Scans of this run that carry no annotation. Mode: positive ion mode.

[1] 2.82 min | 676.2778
mz = [102.065,115.055,185.134,187.077,201.090,216.094,217.084,230.081,243.132,244.094,245.079,258.105,276.117,285.155,298.140,314.138,315.172,316.149,333.143,343.162,344.152,382.123,432.202,484.260,514.197,559.269,587.231,676.277];
intensity = [19,21,16,25,17,16,44,25,19,24,100,20,23,23,24,30,22,26,25,16,29,15,38,16,15,20,17,18];

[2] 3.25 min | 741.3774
mz = [116.079,120.084,211.144,213.090,228.138,228.175,229.155,230.116,231.100,297.190,299.165,302.132,304.148,325.186,326.131,350.115,396.223,399.188,440.248,441.255,484.273,511.285,512.279,581.290,582.286,626.312,627.310,741.373];
intensity = [13,13,18,13,25,13,14,27,18,15,14,17,21,81,12,15,13,22,100,16,20,32,21,14,15,53,42,41];

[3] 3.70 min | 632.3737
mz = [84.051,86.105,116.078,120.084,129.106,147.081,159.092,167.081,171.119,183.116,187.109,203.109,213.088,215.123,217.134,245.135,254.151,263.139,277.129,294.146,316.181,328.152,342.220,391.199,392.196,399.219,504.278,632.379];
intensity = [28,33,27,27,45,42,28,35,39,31,29,30,33,26,28,64,28,32,28,68,27,32,29,100,32,28,37,49];

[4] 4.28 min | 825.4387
mz = [145.864,187.124,217.115,230.115,233.089,355.256,413.182,462.266,479.277,480.278,481.280,481.324,482.270,498.277,516.289,518.297,520.270,529.298,537.331,538.280,557.243,705.824,726.367,750.366,767.374,792.544,813.419,822.020];
intensity = [13,16,12,14,14,24,12,15,14,100,26,13,16,25,18,12,25,12,17,19,13,13,12,14,12,15,13,12];

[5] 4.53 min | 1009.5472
mz = [126.026,156.089,183.114,183.830,234.125,268.038,291.076,296.082,325.199,337.258,374.276,462.269,463.272,478.259,479.255,480.279,481.281,496.272,496.341,496.383,497.278,498.284,514.280,875.043,878.327,885.514,886.340,887.576];
intensity = [9,7,9,7,7,7,7,8,7,8,8,13,8,21,11,30,10,100,11,9,31,29,7,7,7,9,7,7];

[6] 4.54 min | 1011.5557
mz = [215.155,249.184,259.765,337.238,375.265,460.260,462.266,462.315,463.284,478.260,479.264,480.274,481.271,494.258,496.271,497.271,498.282,499.290,500.281,514.277,516.200,516.290,538.286,731.360,783.455,839.772,884.527,886.542];
intensity = [9,8,9,10,10,19,11,9,9,20,9,37,9,9,100,39,52,15,11,16,9,11,10,10,10,9,13,10];

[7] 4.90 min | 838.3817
mz = [102.060,117.077,130.092,145.100,219.138,250.803,260.204,263.143,279.134,280.139,321.702,325.195,332.125,392.213,419.229,506.267,521.265,542.257,544.326,582.315,604.208,646.343,664.173,699.809,710.375,728.959,835.963,836.457];
intensity = [14,12,13,11,19,10,11,18,100,19,10,11,15,14,11,11,11,10,11,11,11,11,11,10,11,11,13,14];

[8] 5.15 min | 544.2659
mz = [123.121,130.065,130.092,149.145,157.126,169.984,173.132,185.161,197.133,212.092,215.195,217.124,231.172,251.143,269.041,281.240,352.994,375.322,397.436,415.315,425.192,448.713,462.083,505.221,528.219,528.259,541.268,544.265];
intensity = [12,11,12,13,15,11,12,12,19,13,15,13,12,12,12,12,12,12,12,14,12,16,12,12,12,13,13,100];

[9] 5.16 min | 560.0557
mz = [110.077,126.024,129.109,136.097,179.056,181.099,201.170,208.069,220.069,224.059,227.125,229.115,229.158,229.177,265.143,279.224,288.146,339.268,382.205,396.291,411.326,463.953,464.281,465.288,483.297,504.325,538.238,539.278];
intensity = [15,12,9,10,10,9,17,11,9,11,9,15,14,9,10,10,10,11,9,11,9,9,100,30,12,14,11,15];

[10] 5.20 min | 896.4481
mz = [129.119,217.120,218.120,226.125,229.154,242.233,245.190,359.816,373.226,375.211,458.203,463.281,464.287,465.287,465.322,466.304,482.296,482.402,483.294,500.303,504.256,516.209,650.346,778.848,783.538,787.460,815.518,816.364];
intensity = [13,100,20,12,21,11,13,11,13,13,13,12,75,11,11,14,37,19,24,19,15,13,13,14,15,12,17,17];

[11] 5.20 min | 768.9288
mz = [284.195,308.991,309.198,338.231,357.726,359.251,375.194,417.282,422.663,431.751,433.248,464.284,465.286,482.292,485.205,500.305,504.275,505.276,517.298,521.801,522.287,523.286,524.281,527.068,605.371,612.178,743.401,755.395];
intensity = [13,14,13,17,20,14,16,13,13,13,13,100,27,22,14,19,19,32,13,14,52,17,15,13,13,15,17,13];

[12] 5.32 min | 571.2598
mz = [104.058,110.078,115.966,120.087,127.090,147.115,156.079,200.146,217.133,257.192,262.109,283.204,287.074,295.238,375.211,393.069,422.953,454.742,457.330,458.341,462.186,463.015,475.338,504.300,507.251,551.188,553.254,571.258];
intensity = [11,9,9,9,10,9,10,11,10,12,10,9,12,15,9,11,9,12,26,12,10,11,31,10,12,11,18,100];

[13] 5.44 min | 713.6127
mz = [71.037,104.057,105.074,136.023,136.081,138.943,156.084,195.054,196.862,204.131,207.113,235.106,255.137,263.149,268.178,307.111,325.216,356.139,376.147,398.170,399.010,429.725,455.213,468.739,486.716,547.818,632.684,654.367];
intensity = [23,15,16,16,52,14,20,15,15,16,100,75,15,15,17,15,15,35,16,16,17,16,14,15,15,18,16,15];

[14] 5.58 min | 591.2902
mz = [110.081,120.092,135.086,142.942,143.940,157.011,181.086,185.166,193.132,209.164,242.211,253.204,269.012,280.065,294.033,339.175,360.084,377.324,389.090,428.095,452.121,475.264,486.269,529.316,551.229,552.262,569.245,591.292];
intensity = [12,13,9,9,9,11,12,10,11,10,10,8,9,11,9,10,8,10,8,12,8,8,9,10,10,11,9,100];

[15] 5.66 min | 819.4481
mz = [118.094,130.069,152.067,184.076,195.084,199.181,200.181,201.183,202.078,225.083,244.189,274.039,281.066,286.151,298.117,351.177,361.070,393.246,419.245,443.138,460.246,478.250,538.326,539.268,665.273,683.989,710.972,819.451];
intensity = [6,7,7,8,7,7,6,6,8,7,7,6,7,6,7,9,7,6,7,8,7,7,6,7,6,8,7,100];

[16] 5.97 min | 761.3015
mz = [147.087,206.966,244.165,255.144,268.706,290.066,299.139,300.145,301.146,311.138,405.066,408.257,457.184,475.172,475.257,476.176,502.982,544.202,586.318,635.354,651.240,661.349,670.928,676.888,685.256,741.275,757.416,761.309];
intensity = [7,8,7,7,6,7,25,17,6,8,7,11,6,100,7,20,7,7,7,6,6,7,7,7,8,6,9,8];

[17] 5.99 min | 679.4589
mz = [164.122,177.001,177.043,177.114,231.154,233.089,234.068,242.020,288.943,299.141,304.712,313.143,348.972,459.008,471.036,481.853,489.357,495.276,501.302,509.058,510.822,511.240,539.371,552.335,576.300,624.298,628.283,679.459];
intensity = [14,11,11,12,12,13,13,11,14,12,18,12,11,11,11,11,11,15,15,11,11,11,11,12,12,13,12,100];

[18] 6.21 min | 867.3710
mz = [246.786,437.192,453.165,454.168,455.166,456.167];
intensity = [4,4,100,31,15,7];

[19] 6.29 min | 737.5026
mz = [117.099,183.117,185.169,201.100,255.138,259.087,259.155,302.109,303.032,307.676,323.277,330.678,361.104,383.325,389.189,438.186,440.102,481.223,495.236,498.830,516.305,544.241,564.371,626.262,641.250,662.331,735.479,737.502];
intensity = [12,15,13,15,13,13,12,17,15,15,18,12,12,12,16,12,12,26,13,12,13,13,13,13,13,13,14,100];

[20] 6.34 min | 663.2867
mz = [86.102,91.059,104.114,115.056,124.103,129.108,133.104,135.088,157.022,162.022,169.107,191.178,216.972,220.032,337.273,337.325,338.276,383.924,429.178,485.358,505.233,505.286,506.229,528.283,564.301,579.339,640.398,660.341];
intensity = [10,11,23,10,10,12,10,15,11,10,11,13,16,12,100,11,12,10,13,11,25,11,20,10,34,10,10,9];

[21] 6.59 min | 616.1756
mz = [86.109,109.109,133.092,147.000,152.079,188.091,313.269,341.173,355.156,376.834,391.372,404.249,419.367,498.145,499.736,510.197,528.123,532.284,535.306,535.563,555.172,556.165,557.160,558.169,559.169,602.172,614.187,616.177];
intensity = [7,4,4,4,6,5,4,4,4,4,4,5,5,5,6,5,4,6,4,5,10,9,48,13,4,4,10,100];

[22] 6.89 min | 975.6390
mz = [104.112,184.076,185.076,356.201,378.791,393.762,454.289,454.359,459.241,469.237,478.324,479.339,484.731,494.372,496.338,496.387,497.337,498.343,518.318,519.317,522.354,523.352,525.298,544.330,545.341,545.428,776.984,789.473];
intensity = [20,27,5,5,5,5,5,5,5,4,6,4,5,6,100,5,43,8,10,8,33,10,5,9,8,5,6,5];

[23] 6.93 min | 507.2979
mz = [95.093,104.116,105.117,122.034,140.096,151.999,155.013,184.076,213.955,229.164,241.033,245.223,248.075,260.175,302.696,306.902,337.273,340.223,386.265,458.206,461.246,476.216,476.770,491.180,491.253,493.219,496.341,497.351];
intensity = [12,37,14,18,13,13,18,100,12,12,28,14,12,12,13,15,72,12,21,13,38,23,13,23,12,16,24,14];

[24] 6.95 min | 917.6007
mz = [104.111,339.287,340.295,438.299,438.354,439.299,462.298,463.300,480.310,481.311,482.317,522.349];
intensity = [5,40,5,52,7,14,31,6,100,31,8,5];

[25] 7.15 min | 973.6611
mz = [104.116,126.059,184.077,211.213,302.080,313.184,454.835,464.355,465.319,472.171,474.259,496.337,508.308,508.370,509.263,509.853,510.351,511.356,511.429,512.362,518.306,529.316,532.333,533.327,538.437,539.337,544.328,570.354];
intensity = [10,10,20,10,12,10,10,9,9,10,10,13,10,18,14,10,100,48,11,26,10,11,35,10,12,9,11,9];

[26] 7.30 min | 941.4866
mz = [145.152,180.114,184.078,255.894,261.261,327.030,341.312,356.795,384.969,465.235,471.250,474.203,478.325,479.334,490.329,493.230,493.322,494.237,494.330,495.236,495.311,496.339,496.445,558.371,581.136,620.351,782.104,871.026];
intensity = [9,10,21,12,11,9,14,14,12,10,10,10,10,13,17,100,11,32,20,11,15,63,10,11,13,11,11,11];

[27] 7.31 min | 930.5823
mz = [104.112,199.917,201.099,217.775,232.862,237.112,244.170,285.147,334.171,341.304,342.307,343.320,415.279,417.254,419.270,421.230,464.317,467.290,478.290,482.119,482.324,483.329,487.220,493.249,494.236,503.217,600.378,703.314];
intensity = [5,6,5,6,7,5,7,6,5,100,26,6,6,6,7,6,5,5,5,6,33,11,10,7,7,6,5,5];

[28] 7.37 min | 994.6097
mz = [155.013,166.080,184.078,204.090,406.186,448.721,467.272,471.250,472.250,482.332,487.219,487.276,488.314,500.162,525.363,526.294,535.503,545.411,546.352,546.421,547.358,548.292,548.339,548.397,549.303,550.295,639.266,755.449];
intensity = [10,9,9,9,12,10,10,38,23,10,10,13,10,11,16,10,11,9,76,12,14,100,14,10,29,10,10,11];

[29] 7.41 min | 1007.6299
mz = [341.304,342.310,421.271,464.311,465.314,482.322,483.326,484.328,505.295,524.368,525.372,526.289];
intensity = [28,6,6,13,8,100,30,6,5,31,14,21];

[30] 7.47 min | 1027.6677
mz = [104.113,185.085,334.716,487.279,524.372,525.372,539.033,541.250,546.351,546.949,547.355,548.362,587.366];
intensity = [10,6,5,13,31,4,5,5,100,5,42,10,5];

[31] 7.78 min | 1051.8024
mz = [115.013,169.029,308.021,308.904,351.252,366.297,368.308,386.960,406.306,434.312,439.993,465.397,506.025,514.282,523.314,530.364,535.304,537.301,537.393,538.397,539.394,542.463,545.332,562.299,604.183,612.105,667.406,688.280];
intensity = [6,6,8,5,6,7,6,7,6,7,6,6,6,6,5,5,5,5,100,44,13,6,6,8,6,6,5,6];

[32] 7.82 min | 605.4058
mz = [114.058,123.119,137.087,161.070,165.095,166.102,175.120,191.115,197.027,199.019,202.144,209.116,227.132,269.143,273.945,287.209,291.228,297.147,329.226,345.243,346.023,347.177,395.244,437.184,488.265,488.346,570.441,605.411];
intensity = [14,13,14,11,100,12,12,13,16,15,11,12,11,13,14,11,11,13,12,11,16,12,12,11,16,11,12,12];

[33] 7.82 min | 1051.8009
mz = [125.851,187.046,198.139,313.287,354.086,361.213,376.930,391.306,443.255,451.303,464.184,492.400,496.715,517.353,532.234,535.306,537.394,538.395,539.393,539.805,540.393,609.423,626.406,674.877,786.167,1041.088];
intensity = [5,5,4,6,5,5,4,5,7,5,4,5,5,4,5,6,100,44,29,4,6,4,4,4,5,4];

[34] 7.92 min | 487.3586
mz = [49.055,118.090,119.090,124.939,149.143,151.157,155.013,163.148,170.991,177.127,184.075,187.075,208.134,221.087,237.045,237.174,241.093,248.162,311.169,337.336,367.194,368.226,387.164,404.301,415.266,435.373,485.267,487.357];
intensity = [16,10,9,11,12,18,13,10,9,14,14,12,15,12,9,12,10,13,13,11,10,15,9,10,14,9,9,100];

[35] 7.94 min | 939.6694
mz = [314.995,425.267,461.276,537.160,537.394,538.394,539.394,585.162];
intensity = [4,11,5,4,100,30,15,4];

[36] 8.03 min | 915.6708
mz = [401.268,537.392,538.397,539.393];
intensity = [6,100,39,12];

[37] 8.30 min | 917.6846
mz = [201.060,287.694,313.224,323.148,333.090,368.244,401.267,402.238,403.281,404.285,405.299,407.357,416.077,429.038,453.243,457.251,459.341,511.195,516.408,537.395,537.496,538.398,538.476,539.392,540.337,540.403,616.377,681.363];
intensity = [7,8,7,8,8,7,10,13,13,10,14,8,8,10,8,7,9,8,8,100,9,38,9,13,9,7,8,7];

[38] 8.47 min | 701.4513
mz = [184.077,369.278,371.167,373.213,373.270,374.215,375.224];
intensity = [33,5,5,100,4,30,4];

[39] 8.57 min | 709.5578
mz = [125.021,185.078,242.116,275.959,312.296,336.323,340.161,349.210,349.275,350.266,351.252,351.281,352.260,353.056,353.267,354.270,355.270,379.045,379.281,379.328,379.365,380.283,380.812,381.283,402.222,415.194,472.280,538.395];
intensity = [5,7,5,5,5,5,5,10,6,7,27,8,7,5,97,13,6,6,100,6,11,24,5,7,5,5,5,6];

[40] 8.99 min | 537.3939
mz = [89.016,93.076,111.118,143.988,144.024,175.015,175.109,179.186,186.918,225.057,266.994,279.280,282.280,283.262,326.939,337.274,361.160,369.144,369.190,369.247,370.222,372.302,377.243,429.899,449.193,485.249,515.062,537.393];
intensity = [2,2,2,2,2,2,1,2,2,1,1,2,3,4,2,1,1,1,2,1,2,2,2,1,1,2,2,100];

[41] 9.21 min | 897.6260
mz = [191.068,208.004,310.160,321.239,347.295,380.245,383.222,383.305,384.228,385.193,385.244,387.211,425.315,475.364,495.297,497.210,511.297,537.389,538.263,538.397,539.398,541.241,551.094,586.009,625.162,839.448,845.050,897.613];
intensity = [11,13,8,10,9,9,40,8,11,11,11,10,8,8,11,9,9,100,10,51,13,8,9,9,10,8,8,8];

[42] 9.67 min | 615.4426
mz = [48.926,96.094,145.109,147.086,151.079,161.070,207.077,241.133,244.037,244.854,260.211,271.941,279.167,318.214,359.183,367.176,371.164,405.305,433.869,443.294,450.155,461.208,557.159,611.387,612.902,613.330,613.417,615.443];
intensity = [11,8,9,8,13,12,11,10,11,10,9,11,12,10,9,9,9,8,8,8,9,9,9,10,11,11,10,100];

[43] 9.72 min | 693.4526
mz = [117.094,139.121,169.026,184.080,198.848,211.093,219.109,225.012,229.136,234.174,247.086,249.118,264.991,327.137,425.307,437.205,438.209,439.222,443.800,477.221,505.348,506.342,573.569,627.341,691.408,691.454,691.525,693.455];
intensity = [5,5,4,5,4,13,5,6,4,4,5,5,5,4,7,24,5,4,5,4,19,7,4,4,5,10,5,100];

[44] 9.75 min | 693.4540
mz = [117.099,133.092,200.865,211.096,227.203,231.169,239.057,239.232,270.144,279.161,295.150,337.124,341.155,351.215,364.188,388.193,400.211,422.328,437.213,449.863,461.353,505.356,506.346,507.354,610.345,690.253,691.467,693.452];
intensity = [10,7,7,9,8,8,7,8,7,10,9,8,8,8,8,7,7,7,17,8,8,33,9,8,8,8,13,100];

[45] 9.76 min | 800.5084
mz = [102.110,148.008,175.133,184.078,217.142,262.251,272.089,273.172,308.153,365.301,367.321,372.164,376.945,419.344,425.295,482.276,484.242,484.296,485.254,502.261,502.334,503.264,520.266,521.271,522.310,538.281,657.514,800.517];
intensity = [15,98,15,30,19,17,14,17,15,14,19,15,17,16,17,21,32,19,32,49,15,17,100,63,18,19,18,33];

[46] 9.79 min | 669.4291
mz = [87.053,115.098,121.107,143.112,171.103,189.117,203.128,204.135,229.161,255.052,258.166,259.166,262.177,273.218,329.157,330.168,347.221,357.287,371.248,393.234,410.246,449.004,486.191,570.308,667.111,667.438,667.573,669.427];
intensity = [100,23,32,26,24,25,61,21,29,21,21,37,21,21,23,21,21,23,22,23,21,21,25,21,30,38,21,97];

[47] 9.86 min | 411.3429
mz = [107.095,108.094,113.003,120.083,135.088,135.116,150.032,174.993,192.081,203.204,204.098,206.082,215.137,222.138,251.039,264.276,265.282,271.148,294.074,299.092,315.182,357.144,365.262,370.130,375.368,408.348,409.228,411.344];
intensity = [9,6,7,9,8,9,8,9,8,6,8,8,6,6,7,7,6,7,6,7,7,8,8,7,7,8,6,100];

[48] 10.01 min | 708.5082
mz = [80.954,115.088,132.106,184.074,185.128,235.035,238.145,239.094,327.076,353.212,363.176,365.331,369.793,374.133,401.293,431.350,464.351,473.061,481.261,495.266,496.270,551.321,552.328,607.386,608.395,663.447,664.462,665.459];
intensity = [15,16,15,25,17,16,18,19,16,16,17,16,16,19,15,16,19,21,19,73,18,60,52,54,44,100,45,20];

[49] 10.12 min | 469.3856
mz = [95.093,121.105,137.101,137.136,149.062,149.096,162.914,170.968,185.128,187.083,199.097,209.041,258.185,263.230,279.131,286.327,298.969,311.162,313.009,320.164,329.175,338.268,343.218,404.353,411.245,450.028,467.324,469.382];
intensity = [11,8,11,7,9,9,9,9,8,9,12,12,9,6,12,12,13,11,9,12,11,10,10,9,7,9,7,100];

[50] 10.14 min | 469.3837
mz = [80.956,109.105,123.123,132.884,135.021,139.084,149.137,167.071,177.013,196.862,217.760,245.118,284.241,293.117,305.097,312.334,326.282,331.136,331.292,341.299,364.249,401.237,407.777,408.287,467.328,467.358,467.805,469.381];
intensity = [9,7,10,7,8,8,8,6,7,7,7,8,7,7,8,6,8,8,8,8,9,9,6,7,6,7,7,100];

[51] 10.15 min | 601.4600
mz = [99.050,104.110,140.963,157.992,179.106,184.896,195.101,231.063,248.106,257.837,284.813,315.193,316.118,320.011,324.944,331.151,349.217,357.069,423.080,427.388,429.120,431.404,468.382,469.458,521.048,599.282,599.455,601.465];
intensity = [11,13,9,8,8,8,11,9,10,9,17,17,10,12,9,8,9,11,9,8,10,12,10,9,8,8,10,100];

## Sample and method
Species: Mus musculus
Mass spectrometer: maXis
Study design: Untargeted metabolomics of duodenum tissue from germ-free and specific-pathogen-free mice to see how the gut microbiota shapes the small-intestine metabolome, including bile acids. Several animals per group, with QC mixes and blanks.
Run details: material: duodenum tissue; extract: methanol-water (7:3); genotype: germ free; method: C18 reverse phase, ESI positive, maXis impact HD
Study: GF vs. SPF Mouse Duodenum
Keywords: duodenum, bile acid, mice
MassIVE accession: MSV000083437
